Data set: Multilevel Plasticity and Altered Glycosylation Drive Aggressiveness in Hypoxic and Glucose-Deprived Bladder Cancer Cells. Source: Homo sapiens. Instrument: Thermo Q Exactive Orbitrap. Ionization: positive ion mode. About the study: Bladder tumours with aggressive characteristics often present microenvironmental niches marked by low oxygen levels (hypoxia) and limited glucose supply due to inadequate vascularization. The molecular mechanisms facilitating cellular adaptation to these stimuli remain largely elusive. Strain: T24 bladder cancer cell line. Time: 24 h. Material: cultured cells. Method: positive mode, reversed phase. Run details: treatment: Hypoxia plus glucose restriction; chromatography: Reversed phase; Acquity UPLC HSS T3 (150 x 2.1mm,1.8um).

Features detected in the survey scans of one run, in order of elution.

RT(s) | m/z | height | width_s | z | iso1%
310 | 281.1650 | 8.6e4 | 260 | - | -
310 | 528.4987 | 6.2e4 | 21 | - | -
310 | 213.9830 | 5.7e4 | 19 | - | -
311 | 125.9911 | 6.1e4 | 14 | - | -
312 | 256.2634 | 1.2e5 | 8 | - | -
312 | 168.9805 | 8.3e4 | 71 | - | -
313 | 90.0090 | 2.9e5 | 35 | - | -
313 | 124.0439 | 1.8e5 | 310 | - | -
313 | 154.9956 | 1.8e5 | 167 | - | -
313 | 244.1907 | 1.4e5 | 8 | - | -
313 | 540.2017 | 1.1e5 | 5 | - | -
313 | 90.0920 | 1.0e5 | 200 | - | -
313 | 237.1849 | 8.2e4 | 22 | - | -
313 | 91.0548 | 7.1e4 | 20 | - | -
313 | 205.0173 | 6.7e4 | 10 | - | -
313 | 205.1587 | 6.6e4 | 24 | - | -
313 | 114.1244 | 5.4e4 | 10 | - | -
315 | 91.0281 | 3.4e5 | 181 | - | -
315 | 196.0169 | 3.1e5 | 243 | - | -
315 | 266.1516 | 1.8e5 | 14 | - | -
315 | 115.9643 | 1.6e5 | 19 | - | -
315 | 252.1402 | 1.1e5 | 6 | - | -
315 | 136.0301 | 1.1e5 | 75 | - | -
315 | 225.0294 | 8.1e4 | 47 | - | -
315 | 163.4910 | 7.1e4 | 10 | - | -
315 | 155.0009 | 6.8e4 | 21 | - | -
315 | 125.9489 | 6.4e4 | 17 | - | -
315 | 124.0871 | 6.3e4 | 16 | - | -
316 | 113.9704 | 1.3e5 | 67 | - | -
316 | 113.9598 | 1.3e5 | 55 | - | -
316 | 108.0009 | 1.1e5 | 166 | - | -
316 | 200.0832 | 1.1e5 | 204 | - | -
316 | 140.0213 | 7.3e4 | 65 | - | -
316 | 153.9984 | 6.4e4 | 14 | - | -
316 | 218.9752 | 6.4e4 | 10 | - | -
316 | 102.0069 | 6.4e4 | 17 | - | -
316 | 289.9269 | 5.2e4 | 9 | - | -
317 | 242.2842 | 1.8e5 | 9 | - | -
317 | 100.0148 | 1.6e5 | 143 | - | -
317 | 154.4859 | 8.8e4 | 20 | - | -
317 | 211.1693 | 8.8e4 | 25 | - | -
317 | 110.0165 | 7.6e4 | 58 | - | -
317 | 168.1384 | 7.0e4 | 24 | - | -
317 | 379.0838 | 7.0e4 | 14 | - | -
317 | 175.1482 | 6.7e4 | 10 | - | -
317 | 186.9812 | 6.6e4 | 22 | - | -
319 | 537.1659 | 8.2e4 | 64 | - | -
319 | 195.1744 | 7.8e4 | 54 | - | -
319 | 401.8743 | 6.8e4 | 17 | - | -
319 | 135.1017 | 5.6e4 | 9 | - | -
320 | 214.2529 | 1.5e5 | 13 | - | -
320 | 239.1641 | 1.3e5 | 6 | - | -
320 | 163.9907 | 7.4e4 | 51 | - | -
320 | 124.0760 | 7.2e4 | 10 | - | -
321 | 181.1223 | 1.6e5 | 23 | - | -
321 | 98.5157 | 8.2e4 | 29 | - | -
321 | 117.9598 | 8.1e4 | 56 | - | -
321 | 111.5412 | 6.5e4 | 13 | - | -
322 | 135.9804 | 1.6e5 | 10 | - | -
322 | 91.0251 | 7.4e4 | 11 | - | -
324 | 104.0091 | 6.8e4 | 13 | - | -
326 | 288.6282 | 3.2e5 | 8 | 2 | 34
326 | 248.6210 | 3.0e5 | 9 | - | -
326 | 451.2617 | 2.9e5 | 6 | 2 | 65
326 | 317.5790 | 2.5e5 | 9 | - | -
326 | 309.5926 | 2.3e5 | 9 | - | -
326 | 446.2853 | 2.2e5 | 5 | - | -
326 | 324.4759 | 2.1e5 | 5 | 3 | 48
326 | 348.5456 | 2.0e5 | 10 | - | -
326 | 539.2056 | 1.9e5 | 9 | - | -
326 | 312.0293 | 1.8e5 | 8 | - | -
326 | 686.8707 | 1.7e5 | 5 | - | -
326 | 184.0732 | 1.7e5 | 8 | - | -
326 | 269.6052 | 1.7e5 | 8 | - | -
326 | 508.2522 | 1.5e5 | 8 | - | -
326 | 298.1045 | 1.4e5 | 9 | - | -
326 | 280.6422 | 1.3e5 | 6 | - | -
326 | 501.2264 | 1.2e5 | 6 | - | -
326 | 247.1034 | 1.1e5 | 5 | - | -
326 | 319.1515 | 1.1e5 | 5 | - | -
326 | 550.2332 | 1.0e5 | 8 | - | -
326 | 229.0683 | 1.0e5 | 15 | - | -
326 | 478.7257 | 9.3e4 | 5 | - | -
326 | 297.5638 | 9.1e4 | 8 | - | -
326 | 277.5912 | 8.8e4 | 5 | - | -
326 | 392.2877 | 6.1e4 | 17 | - | -
327 | 302.1038 | 2.5e5 | 10 | 2 | 38
327 | 261.1454 | 2.4e5 | 9 | - | -
327 | 478.2335 | 2.2e5 | 8 | - | -
327 | 493.6984 | 1.5e5 | 6 | - | -
327 | 624.1532 | 1.3e5 | 9 | - | -
327 | 466.2391 | 1.1e5 | 5 | - | -
327 | 289.0795 | 8.4e4 | 8 | - | -
327 | 215.1642 | 6.8e4 | 8 | - | -
329 | 241.6120 | 1.1e5 | 6 | - | -
329 | 640.1253 | 1.1e5 | 6 | - | -
329 | 273.6030 | 9.8e4 | 6 | - | -
329 | 294.1163 | 8.8e4 | 6 | - | -
330 | 254.2114 | 2.0e5 | 7 | - | -
330 | 197.1538 | 1.4e5 | 16 | - | -
330 | 181.0409 | 1.4e5 | 6 | - | -
330 | 179.1431 | 1.2e5 | 53 | - | -
330 | 223.1692 | 9.9e4 | 51 | - | -
330 | 153.0545 | 6.8e4 | 11 | - | -
331 | 282.2039 | 2.5e5 | 7 | - | -
331 | 272.2220 | 2.0e5 | 7 | - | -
331 | 223.0638 | 1.2e5 | 6 | - | -
334 | 207.1744 | 2.0e5 | 15 | - | -
334 | 163.9906 | 7.3e4 | 84 | - | -
335 | 153.0328 | 2.9e5 | 395 | - | -
335 | 136.0640 | 2.1e5 | 50 | - | -
335 | 136.0379 | 1.3e5 | 9 | - | -
335 | 179.9856 | 6.8e4 | 5 | - | -
336 | 110.0235 | 2.1e5 | 281 | - | -
336 | 115.9643 | 2.0e5 | 12 | - | -
336 | 86.0607 | 1.0e5 | 347 | - | -
336 | 195.1743 | 8.6e4 | 58 | - | -
336 | 143.0490 | 8.1e4 | 38 | - | -
336 | 302.9140 | 8.1e4 | 16 | - | -
336 | 211.1693 | 6.2e4 | 6 | - | -
336 | 114.1240 | 5.8e4 | 14 | - | -
337 | 117.0913 | 1.1e5 | 66 | - | -
337 | 156.1384 | 9.0e4 | 295 | - | -
337 | 215.9934 | 7.2e4 | 18 | - | -
337 | 114.9613 | 7.0e4 | 11 | - | -
337 | 183.1381 | 5.6e4 | 7 | - | -
337 | 154.1227 | 5.6e4 | 11 | - | -
339 | 266.2325 | 2.7e5 | 10 | - | -
339 | 115.1120 | 2.3e5 | 11 | - | -
339 | 255.2141 | 1.1e5 | 8 | - | -
339 | 136.0045 | 1.1e5 | 9 | - | -
339 | 154.4858 | 9.8e4 | 42 | - | -
339 | 127.9815 | 7.8e4 | 14 | - | -
339 | 83.0395 | 7.5e4 | 103 | - | -
339 | 141.9647 | 7.2e4 | 42 | - | -
339 | 111.5412 | 7.0e4 | 17 | - | -
339 | 148.1121 | 6.6e4 | 10 | - | -
339 | 162.0706 | 6.4e4 | 10 | - | -
339 | 107.0707 | 6.1e4 | 9 | - | -
340 | 166.9909 | 1.0e5 | 84 | - | -
340 | 171.9594 | 9.2e4 | 189 | - | -
340 | 117.9598 | 9.2e4 | 181 | - | -
340 | 287.1617 | 8.9e4 | 8 | - | -
340 | 169.9977 | 8.8e4 | 43 | - | -
340 | 80.0253 | 6.8e4 | 91 | - | -
340 | 289.9268 | 6.6e4 | 38 | - | -
340 | 123.0555 | 6.6e4 | 15 | - | -
340 | 149.0599 | 6.4e4 | 25 | - | -
341 | 84.0120 | 1.1e5 | 334 | - | -
341 | 417.8463 | 1.1e5 | 62 | - | -
341 | 285.8939 | 8.4e4 | 28 | - | -
341 | 177.0911 | 8.3e4 | 65 | - | -
341 | 241.0682 | 7.6e4 | 59 | - | -
341 | 111.0098 | 6.9e4 | 61 | - | -
341 | 183.0514 | 6.0e4 | 21 | - | -
341 | 153.0544 | 5.8e4 | 5 | - | -
341 | 114.0958 | 5.5e4 | 16 | - | -
342 | 199.1693 | 2.1e5 | 389 | - | -
342 | 136.0305 | 1.1e5 | 14 | - | -
342 | 98.5157 | 9.1e4 | 18 | - | -
342 | 127.9822 | 7.7e4 | 15 | - | -
342 | 137.0001 | 7.4e4 | 45 | - | -
342 | 126.0241 | 6.8e4 | 23 | - | -
342 | 318.8863 | 6.0e4 | 15 | - | -
342 | 168.1383 | 5.7e4 | 15 | - | -
342 | 153.9984 | 5.6e4 | 11 | - | -
344 | 115.9643 | 2.0e5 | 18 | - | -
344 | 83.5177 | 1.4e5 | 67 | - | -
344 | 153.0110 | 1.2e5 | 195 | - | -
344 | 232.9675 | 1.1e5 | 65 | - | -
344 | 326.9207 | 9.9e4 | 62 | - | -
344 | 154.9777 | 8.0e4 | 57 | - | -
344 | 225.1094 | 7.2e4 | 10 | - | -
344 | 498.4600 | 6.8e4 | 9 | - | -
344 | 141.1273 | 5.9e4 | 16 | - | -
344 | 284.9478 | 5.4e4 | 11 | - | -
345 | 135.9806 | 1.6e5 | 14 | - | -
345 | 157.0835 | 1.3e5 | 40 | - | -
345 | 155.0429 | 1.0e5 | 15 | - | -
345 | 113.9972 | 1.0e5 | 15 | - | -
345 | 77.9994 | 7.8e4 | 61 | - | -
345 | 125.9817 | 6.6e4 | 20 | - | -
345 | 134.0622 | 6.1e4 | 15 | - | -
346 | 90.0090 | 2.8e5 | 37 | - | -
346 | 299.1827 | 1.1e5 | 6 | - | -
346 | 138.0279 | 1.0e5 | 412 | - | -
346 | 390.3576 | 9.4e4 | 6 | - | -
346 | 130.0435 | 8.9e4 | 184 | - | -
346 | 277.2008 | 8.5e4 | 6 | - | -
346 | 295.9684 | 7.3e4 | 97 | - | -
346 | 233.9666 | 7.0e4 | 31 | - | -
346 | 318.3000 | 6.5e4 | 6 | - | -
346 | 162.0995 | 6.4e4 | 22 | - | -
346 | 145.9854 | 5.9e4 | 18 | - | -
346 | 393.7402 | 5.7e4 | 10 | - | -
347 | 171.1380 | 3.0e5 | 13 | - | -
347 | 137.9985 | 2.3e5 | 186 | - | -
347 | 197.0372 | 1.1e5 | 269 | - | -
347 | 401.8742 | 7.5e4 | 61 | - | -
347 | 205.0173 | 7.4e4 | 40 | - | -
